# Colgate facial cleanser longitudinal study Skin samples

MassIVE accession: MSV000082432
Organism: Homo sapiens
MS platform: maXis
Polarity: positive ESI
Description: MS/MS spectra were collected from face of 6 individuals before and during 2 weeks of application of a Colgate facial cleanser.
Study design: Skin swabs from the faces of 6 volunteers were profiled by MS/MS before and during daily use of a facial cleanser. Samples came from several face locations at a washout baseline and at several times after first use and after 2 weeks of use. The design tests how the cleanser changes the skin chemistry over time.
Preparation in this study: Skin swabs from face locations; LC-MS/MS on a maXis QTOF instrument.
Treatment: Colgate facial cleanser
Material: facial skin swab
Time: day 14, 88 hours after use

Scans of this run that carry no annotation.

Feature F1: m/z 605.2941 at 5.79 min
80.0536/173; 107.0701/220; 113.1332/114; 117.0888/144; 133.0829/482
134.0962/135; 161.1196/205; 165.0534/135; 175.0983/258; 177.1105/829
223.1254/112; 239.1495/224; 240.0880/193; 243.2320/389; 257.0744/131
272.2242/159; 287.2558/224; 304.1932/131; 309.2000/121; 310.1388/135
331.2828/203; 333.1832/116; 333.2286/118; 353.2173/239; 371.2292/398
372.2208/195; 413.2908/142; 485.3467/669; 486.3620/246; 525.3364/197
525.3981/3945; 526.4033/1553; 527.3993/296; 546.4803/135; 602.4568/231
605.2917/10000

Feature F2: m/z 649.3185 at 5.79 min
95.0862/80; 133.0898/119; 155.1748/84; 177.1162/158; 199.2044/126
222.2046/91; 237.0674/80; 239.0959/111; 243.2361/76; 245.2370/83
281.1011/78; 283.1146/66; 287.1532/111; 287.2548/146; 288.1533/69
297.2407/390; 298.2363/201; 305.2104/77; 314.1257/69; 353.1572/94
377.1919/114; 411.1798/75; 415.2506/141; 485.3318/72; 529.3707/1047
530.3773/289; 547.3983/176; 548.4005/94; 549.3875/173; 569.4276/936
570.3657/69; 570.4362/491; 571.4289/177; 647.3065/99; 647.4304/89
649.3220/10000

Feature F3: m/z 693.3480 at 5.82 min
111.1197/154; 117.0891/227; 206.9821/325; 217.0044/4141; 263.1312/167
271.1596/222; 287.2524/170; 293.0077/760; 296.9721/532; 314.9714/227
354.1542/154; 358.9929/218; 359.1868/486; 369.0139/321; 371.0228/243
372.9720/170; 383.1730/186; 390.9860/222; 399.1873/167; 400.1848/174
445.0254/669; 466.9991/215; 542.9993/199; 573.3987/1375; 574.3845/344
574.4173/357; 591.4097/413; 592.4078/163; 593.4070/218; 595.4157/156
613.4525/2487; 614.4527/573; 615.4595/156; 619.0070/609; 621.0135/280
693.3458/10000

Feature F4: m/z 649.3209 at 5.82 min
85.0995/554; 133.0851/784; 143.0614/508; 177.1113/508; 183.1415/452
193.0449/424; 195.1142/591; 195.1446/452; 221.1390/471; 243.1200/701
243.2366/775; 267.1662/591; 276.1235/535; 283.1088/415; 283.1714/443
287.2440/443; 288.2049/637; 297.2415/646; 298.2448/627; 306.9232/655
315.1336/600; 329.1800/517; 337.1091/424; 401.2182/480; 415.2576/600
473.3139/554; 529.3662/922; 529.3967/508; 530.3652/895; 545.3801/526
547.3290/406; 569.4251/5791; 570.4310/1125; 587.8345/498; 647.0634/489
649.3230/10000

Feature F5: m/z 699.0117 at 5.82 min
177.1124/699; 183.0998/405; 185.1260/357; 188.9756/547; 199.9960/341
206.9854/846; 217.0025/10000; 218.0138/331; 250.9868/357; 284.9928/704
293.0121/2654; 294.0075/410; 295.0057/1014; 296.9698/894; 314.9809/1398
352.2198/347; 359.1964/547; 369.0179/1676; 371.0109/630; 372.0317/347
377.2000/578; 385.0211/336; 390.9961/1119; 445.0268/914; 447.0233/1377
451.0028/384; 451.3184/347; 467.0010/846; 468.9944/357; 527.0515/373
545.0126/494; 621.0123/1493; 623.0007/657; 695.3510/914; 696.0154/320
697.0170/2369

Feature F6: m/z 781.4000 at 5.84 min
117.0905/606; 169.0189/622; 171.0965/372; 173.0788/452; 177.1144/735
181.1236/573; 227.1278/380; 244.2369/356; 244.9356/509; 285.1638/670
297.9424/856; 300.9173/428; 357.9451/428; 371.2361/380; 409.9511/452
421.3327/388; 437.1936/420; 481.3820/565; 483.2493/452; 572.3349/396
613.4868/363; 661.4579/1277; 662.4373/461; 679.4745/1212; 680.4681/775
681.4644/1123; 693.9891/2229; 695.9919/485; 701.5003/1398; 702.5222/848
719.9963/372; 737.0474/396; 739.3074/388; 778.0701/622; 779.4544/493
781.3959/10000

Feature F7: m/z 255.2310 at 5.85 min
85.0995/1852; 101.1021/2639; 111.0823/2917; 140.1095/1065; 143.1053/4629
149.1344/4167; 153.0871/2593; 155.1378/2686; 165.1597/1111; 191.0891/1945
196.1731/787; 214.2185/1805; 215.2039/4075; 219.2153/2964; 221.1787/2268
237.2243/10000; 238.2241/4629; 239.1703/2222; 255.2284/8657

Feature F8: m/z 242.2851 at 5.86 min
207.2089/1108; 242.2869/10000

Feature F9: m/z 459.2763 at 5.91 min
105.0728/2103; 130.0519/1660; 165.0916/1476; 177.1071/1956; 189.1104/2251
191.1366/554; 205.1512/1919; 223.1508/1181; 231.1733/1181; 240.1572/1476
249.2077/2472; 256.9286/1476; 261.0256/1550; 269.0847/2030; 283.1721/996
304.1993/849; 317.1749/1882; 319.2868/5127; 320.2862/2620; 335.1374/1698
340.2273/2214; 352.1375/1698; 363.3085/10000; 365.1875/1255; 369.1664/2769
370.1586/2251; 380.3358/2842; 388.1772/2251; 392.1633/1107; 393.1815/1844
433.1451/1439; 441.3183/1144; 443.0697/2067; 459.2784/3320

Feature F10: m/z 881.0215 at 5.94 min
188.9708/615; 206.9813/3826; 217.0027/10000; 218.0077/533; 282.9895/2349
284.9896/490; 293.0117/3933; 295.0085/611; 296.9691/1034; 314.9791/2192
315.9783/359; 324.9989/423; 358.9975/724; 369.0170/1213; 371.0157/995
372.9753/469; 390.9905/1489; 392.9816/407; 422.9785/488; 445.0277/504
447.0274/818; 466.9929/1334; 468.9944/794; 498.9875/594; 543.0049/363
545.0095/542; 556.9869/338; 574.9919/517; 651.0010/407; 652.9947/475
729.0119/359; 803.0184/648; 805.0132/1146; 807.0183/354; 879.0268/1963
881.0222/4036

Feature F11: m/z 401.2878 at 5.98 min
99.0397/250; 124.0803/384; 163.0726/797; 171.1380/326; 173.1159/547
200.1537/465; 248.9723/268; 249.1548/302; 281.0426/372; 281.2462/2729
282.2475/256; 295.8162/145; 296.2947/4678; 296.8351/250; 297.2962/1234
307.2441/285; 338.7727/209; 377.1521/279; 381.2733/250; 398.3219/209
399.3514/442; 401.2883/10000

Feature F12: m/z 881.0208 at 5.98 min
188.9752/602; 206.9827/3672; 217.0019/10000; 218.0044/538; 264.9775/380
282.9904/2208; 284.9868/619; 293.0109/3752; 295.0089/1088; 296.9685/1041
314.9810/1310; 325.0009/773; 358.9976/1067; 369.0178/1153; 370.0340/309
371.0158/759; 390.9883/759; 401.0070/443; 435.0071/329; 445.0287/351
447.0215/341; 466.9957/824; 468.9893/308; 480.9753/551; 498.9868/611
543.0053/310; 545.0023/464; 576.9905/318; 651.0062/323; 710.9954/328
729.0046/390; 803.0207/763; 805.0220/849; 807.0084/503; 879.0215/1818
881.0212/2905
